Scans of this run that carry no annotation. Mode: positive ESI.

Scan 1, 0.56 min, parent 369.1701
88.1154 | 21
89.1179 | 5
101.0655 | 5
105.0695 | 100
128.9558 | 22
266.9802 | 40
308.9670 | 23
351.2393 | 19

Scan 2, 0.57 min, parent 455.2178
69.0462 | 66
69.0567 | 11
334.8511 | 6
387.1885 | 38
394.9214 | 13
395.2005 | 19
413.8527 | 20
455.2150 | 100

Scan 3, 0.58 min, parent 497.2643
110.0572 | 8
111.0581 | 17
111.0930 | 100
121.0718 | 13
377.1344 | 61
387.1776 | 22
408.9731 | 8
437.0754 | 16
437.1971 | 46
437.2133 | 12

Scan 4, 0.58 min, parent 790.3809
105.0708 | 4
267.1242 | 7
387.1794 | 100
404.2067 | 75
790.3773 | 36

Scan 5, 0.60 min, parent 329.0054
98.9848 | 100
174.9920 | 47
176.9892 | 22
251.0005 | 19
252.9979 | 49
329.0061 | 96

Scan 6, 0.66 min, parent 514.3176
83.0874 | 1
100.1119 | 16
119.0864 | 5
135.0792 | 1
281.1384 | 1
415.2118 | 11
454.1991 | 1
514.3160 | 100

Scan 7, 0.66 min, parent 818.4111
119.0855 | 11
267.1170 | 5
281.1283 | 6
387.1790 | 28
404.2030 | 14
415.2084 | 100
432.2343 | 57
818.4161 | 45

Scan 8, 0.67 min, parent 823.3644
409.1597 | 29
437.1935 | 100
823.3612 | 49

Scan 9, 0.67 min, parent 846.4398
119.0853 | 8
281.1344 | 5
415.2100 | 100
432.2354 | 63
846.4382 | 38

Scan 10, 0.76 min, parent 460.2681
119.0864 | 28
135.0809 | 9
281.1403 | 7
295.1206 | 2
302.1453 | 3
363.3066 | 3
415.2122 | 50
443.2092 | 6
460.2699 | 100

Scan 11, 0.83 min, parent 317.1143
59.0639 | 4
88.1136 | 5
98.9748 | 4
256.1425 | 3
256.9642 | 54
257.9692 | 3
274.9716 | 3
282.1729 | 2
282.2529 | 7
300.2544 | 5
317.1161 | 100

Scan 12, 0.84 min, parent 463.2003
59.0621 | 23
208.0334 | 3
252.9196 | 3
278.9082 | 6
296.8645 | 4
298.9645 | 4
299.0159 | 3
301.1526 | 4
340.8643 | 11
342.0091 | 11
358.9097 | 5
384.8514 | 3
400.8537 | 5
400.8636 | 3
400.9201 | 8
401.0360 | 3
402.9254 | 9
402.9660 | 3
403.1516 | 5
418.9380 | 4
446.1233 | 18
463.2018 | 100

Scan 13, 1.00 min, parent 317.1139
59.0636 | 4
98.9741 | 7
256.9380 | 3
256.9642 | 57
257.1909 | 14
257.9711 | 5
282.2251 | 7
282.2491 | 8
298.9175 | 6
299.1647 | 5
300.1645 | 4
300.2207 | 4
300.2575 | 5
317.1138 | 100

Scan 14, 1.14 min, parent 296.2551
149.0231 | 100
205.0857 | 17
279.1585 | 25
296.2557 | 23

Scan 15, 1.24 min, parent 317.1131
59.0654 | 6
98.9753 | 8
214.9523 | 4
216.9480 | 4
256.2650 | 6
256.9666 | 79
275.9721 | 3
282.2158 | 3
282.2511 | 4
317.1172 | 100

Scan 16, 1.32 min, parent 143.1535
59.0636 | 7
60.0471 | 4
60.0533 | 2
83.0116 | 1
84.0830 | 6
97.1055 | 1
101.1080 | 13
102.0912 | 12
125.0254 | 1
125.1041 | 3
126.0969 | 1
143.1541 | 100

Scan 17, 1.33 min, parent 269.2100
59.0573 | 3
149.0982 | 1
166.9505 | 19
168.0953 | 2
181.0756 | 3
185.0813 | 2
227.1448 | 4
234.1146 | 1
251.1952 | 12
252.1648 | 5
252.1866 | 8
252.1942 | 2
252.2118 | 1
269.2121 | 100

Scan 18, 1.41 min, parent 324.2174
57.0366 | 2
88.1122 | 2
97.0719 | 6
113.0626 | 3
149.0218 | 27
153.0556 | 2
205.0896 | 12
219.0622 | 3
241.9912 | 3
247.2639 | 2
279.1056 | 9
279.1577 | 34
279.1830 | 3
289.1678 | 2
289.2057 | 2
289.2559 | 7
305.9749 | 4
307.1837 | 12
307.2180 | 2
307.2379 | 2
307.2675 | 2
324.2145 | 100

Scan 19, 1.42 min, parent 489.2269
59.0622 | 1
105.0707 | 23
119.0517 | 6
121.0638 | 2
211.0605 | 2
229.0887 | 5
233.1215 | 1
247.0952 | 1
249.1052 | 4
249.1216 | 2
263.0894 | 1
301.1375 | 3
301.1588 | 2
369.1708 | 8
383.1682 | 11
428.9138 | 5
429.1214 | 2
444.9716 | 2
448.1571 | 4
489.2264 | 100

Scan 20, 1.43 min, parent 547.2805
59.0628 | 12
89.0605 | 1
119.0852 | 1
133.0852 | 1
248.2124 | 1
269.1344 | 1
292.2424 | 1
404.2259 | 1
404.2481 | 1
424.9724 | 1
486.8665 | 1
486.8843 | 1
487.1125 | 1
503.0150 | 1
530.2713 | 1
530.3757 | 10
545.5358 | 1
547.2800 | 100

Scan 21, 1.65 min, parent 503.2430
83.0488 | 2
105.0695 | 12
111.0424 | 2
119.0866 | 22
129.0561 | 3
133.0607 | 4
133.0726 | 2
249.1100 | 4
293.1097 | 3
301.1378 | 4
338.9612 | 2
383.1564 | 2
383.1736 | 3
383.1922 | 3
397.1668 | 2
398.8860 | 2
398.9268 | 3
420.9688 | 4
459.0022 | 2
462.1721 | 2
484.8589 | 1
503.2427 | 100

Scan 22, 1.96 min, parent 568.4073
184.0729 | 11
492.3430 | 7
510.3549 | 100
568.4078 | 14

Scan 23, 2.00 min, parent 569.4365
184.0733 | 9
493.3495 | 6
510.3535 | 14
511.3595 | 100

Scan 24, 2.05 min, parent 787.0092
473.2622 | 18
532.3366 | 100
787.0101 | 27

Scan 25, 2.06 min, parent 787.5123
473.2639 | 20
474.2658 | 7
532.3351 | 100
533.3401 | 43
787.5125 | 40

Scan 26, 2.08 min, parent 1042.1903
473.2637 | 32
532.3358 | 100
533.3427 | 16
1042.1895 | 81

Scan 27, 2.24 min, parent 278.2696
97.0662 | 7
98.9768 | 37
107.0702 | 6
115.0788 | 5
121.0291 | 5
149.0232 | 99
158.0115 | 100
205.0850 | 42
218.0342 | 11
218.0650 | 8
218.0763 | 7
237.0821 | 19
243.1275 | 20
261.2046 | 8
261.2390 | 18

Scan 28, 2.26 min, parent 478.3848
88.1130 | 100
478.3892 | 100

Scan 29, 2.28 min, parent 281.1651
121.0259 | 5
149.0227 | 54
150.0266 | 77
151.0289 | 100
205.0841 | 5
206.0878 | 14
207.0927 | 28
281.1641 | 32

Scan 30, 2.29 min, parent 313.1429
91.0546 | 73
149.0233 | 100
205.0878 | 41
239.0728 | 11
295.2101 | 11
296.2228 | 9
313.1464 | 62

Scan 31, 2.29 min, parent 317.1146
59.0635 | 9
98.9761 | 7
211.0018 | 5
256.9637 | 39
258.2492 | 7
274.9774 | 4
282.2061 | 6
317.1162 | 100

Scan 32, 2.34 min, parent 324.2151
113.0614 | 4
127.0807 | 1
131.0725 | 3
149.0238 | 33
205.0844 | 12
219.0567 | 1
263.9199 | 2
279.0890 | 4
279.1565 | 30
282.9614 | 3
289.1585 | 3
289.1729 | 6
289.2452 | 2
306.1836 | 3
307.2059 | 5
307.2542 | 7
324.2169 | 100

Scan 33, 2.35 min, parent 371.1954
59.0631 | 88
101.0628 | 4
111.0478 | 7
129.0528 | 8
166.9492 | 5
227.1285 | 4
241.1750 | 6
268.9747 | 12
268.9942 | 4
371.1931 | 100

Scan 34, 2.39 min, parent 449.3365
59.0628 | 48
88.1143 | 2
171.1485 | 2
244.8989 | 2
344.8776 | 2
388.9446 | 3
389.1228 | 2
449.3383 | 100

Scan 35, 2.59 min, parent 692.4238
119.0851 | 6
413.2660 | 5
414.2682 | 6
545.2547 | 7
563.2619 | 14
675.3871 | 100
692.4150 | 67

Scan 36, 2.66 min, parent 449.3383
59.0627 | 54
88.1123 | 3
449.3399 | 100

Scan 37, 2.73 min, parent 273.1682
57.0710 | 2
59.0621 | 11
88.1138 | 2
100.0784 | 2
102.1267 | 3
109.0635 | 2
118.0880 | 4
171.1120 | 4
194.9039 | 3
214.1432 | 3
231.1322 | 4
231.9160 | 2
238.1927 | 5
238.2301 | 4
255.1383 | 2
255.1535 | 2
255.1808 | 4
256.1532 | 2
256.1947 | 3
256.2360 | 9
256.2623 | 12
273.1667 | 100

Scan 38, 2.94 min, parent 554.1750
207.0325 | 8
223.0635 | 23
266.9986 | 15
281.0510 | 18
297.0826 | 6
355.0704 | 64
371.1017 | 100
519.1435 | 5
537.1496 | 10
554.1747 | 30

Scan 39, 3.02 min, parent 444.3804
59.0628 | 33
185.1163 | 4
310.2138 | 1
427.2897 | 2
427.3741 | 5
444.3783 | 100

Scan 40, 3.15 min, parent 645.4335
301.1408 | 100
367.2809 | 12
645.4348 | 25

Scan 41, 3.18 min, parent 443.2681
309.2093 | 94
383.2434 | 13
443.2656 | 100

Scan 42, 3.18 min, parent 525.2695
213.0049 | 5
391.2136 | 18
465.2467 | 100
525.2703 | 46

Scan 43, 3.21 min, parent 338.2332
59.0627 | 100
60.0604 | 6
60.0667 | 9
60.0820 | 15
149.0208 | 4

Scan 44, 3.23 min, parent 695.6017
351.3082 | 100
580.5374 | 12
695.5994 | 34

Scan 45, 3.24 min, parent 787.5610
309.2115 | 11
383.2425 | 6
401.2540 | 5
443.2675 | 62
635.4808 | 4
653.4913 | 4
727.5402 | 31
787.5583 | 100

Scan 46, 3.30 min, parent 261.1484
98.9751 | 100
99.9800 | 13
140.0051 | 29
141.0021 | 8
158.9958 | 25
159.0199 | 8
159.9982 | 10
160.0105 | 13
160.0329 | 32
201.0264 | 15
219.0190 | 5
220.0511 | 7
220.1013 | 7
243.1351 | 5
244.1634 | 8

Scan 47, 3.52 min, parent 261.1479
98.9745 | 100
99.9803 | 25
141.0028 | 24
147.1086 | 20
158.9995 | 34
159.0437 | 10
160.0037 | 5
160.0422 | 52
201.0666 | 87

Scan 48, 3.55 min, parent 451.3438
59.0627 | 40
60.0652 | 9
60.0819 | 3
150.0285 | 2
173.0757 | 2
313.2665 | 2
390.9801 | 2
392.2918 | 9
416.3145 | 2
451.3425 | 100

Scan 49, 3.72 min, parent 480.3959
88.1134 | 62
89.1146 | 30
90.1148 | 3
167.9920 | 20
245.2263 | 3
462.2471 | 17
463.3758 | 7
480.3940 | 100

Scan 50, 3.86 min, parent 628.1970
207.0308 | 4
223.0630 | 23
266.9991 | 16
281.0508 | 16
297.0831 | 7
341.0168 | 16
355.0703 | 77
371.1006 | 100
429.0897 | 13
445.1195 | 29
593.1582 | 9
611.1659 | 6
628.1940 | 82

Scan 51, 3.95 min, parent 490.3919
83.0869 | 3
100.1127 | 58
318.1110 | 5
455.3404 | 6
473.2841 | 3
490.3868 | 100

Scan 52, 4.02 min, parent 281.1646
149.0230 | 56
150.0264 | 80
151.0278 | 100
205.0863 | 5
206.0865 | 11
207.0903 | 20
281.1643 | 30

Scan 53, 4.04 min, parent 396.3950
59.0626 | 85
118.0823 | 3
118.1233 | 9
295.1930 | 10
379.3301 | 4
396.3903 | 100

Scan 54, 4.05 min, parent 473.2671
59.0627 | 13
88.1133 | 2
301.1313 | 4
332.8790 | 2
410.8458 | 2
410.8958 | 5
412.9512 | 2
413.2649 | 41
414.2686 | 11
415.2664 | 9
456.2588 | 2
473.2644 | 100

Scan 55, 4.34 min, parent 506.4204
88.1131 | 58
116.1103 | 3
116.1442 | 14
265.0596 | 3
321.1223 | 6
377.1884 | 13
433.2489 | 10
453.2047 | 5
471.2267 | 4
489.3071 | 27
506.4217 | 100

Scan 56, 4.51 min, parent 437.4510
88.1128 | 41
100.1129 | 4
149.0230 | 20
150.0251 | 7
217.0523 | 15
261.0422 | 30
279.0551 | 4
350.3396 | 10
377.1268 | 100
377.1962 | 7
392.2856 | 23
396.2947 | 5
420.3194 | 29

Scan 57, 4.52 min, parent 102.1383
60.0473 | 100
60.0835 | 24

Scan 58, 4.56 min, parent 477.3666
59.0629 | 59
86.0711 | 4
88.1137 | 4
133.0782 | 3
149.0249 | 2
391.2779 | 3
417.0590 | 3
436.3066 | 5
459.2837 | 3
460.2683 | 5
460.2844 | 4
477.3702 | 100

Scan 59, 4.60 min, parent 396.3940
59.0629 | 97
118.0869 | 7
118.1215 | 8
284.1625 | 6
295.1952 | 10
351.3501 | 4
355.2201 | 5
378.1292 | 5
379.3323 | 9
396.3931 | 100

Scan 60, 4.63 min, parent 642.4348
105.0715 | 7
239.2368 | 23
385.2955 | 60
487.3402 | 43
505.3520 | 100
625.4092 | 75
642.4367 | 97

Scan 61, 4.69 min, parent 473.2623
59.0630 | 12
195.0635 | 2
301.1398 | 7
413.2671 | 51
414.2704 | 9
415.2824 | 2
473.2649 | 100

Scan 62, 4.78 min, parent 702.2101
223.0634 | 11
266.9989 | 7
281.0490 | 12
297.0801 | 6
315.0925 | 2
341.0167 | 16
355.0703 | 43
371.1012 | 44
429.0875 | 32
445.1223 | 30
519.1301 | 2
667.1755 | 12
685.1967 | 2
702.2133 | 100

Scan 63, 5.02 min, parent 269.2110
59.0644 | 4
104.9929 | 7
123.0791 | 4
126.0163 | 4
164.9535 | 9
166.9513 | 100
181.0821 | 9
227.1313 | 4
251.2007 | 44
251.9650 | 5
252.1577 | 5
252.1916 | 13

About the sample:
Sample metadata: material: lipid standards; run type: standard; method: positive mode
Data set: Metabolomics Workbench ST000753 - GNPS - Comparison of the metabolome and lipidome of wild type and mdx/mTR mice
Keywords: Metabolomics Workbench, ST000753, MS analysis
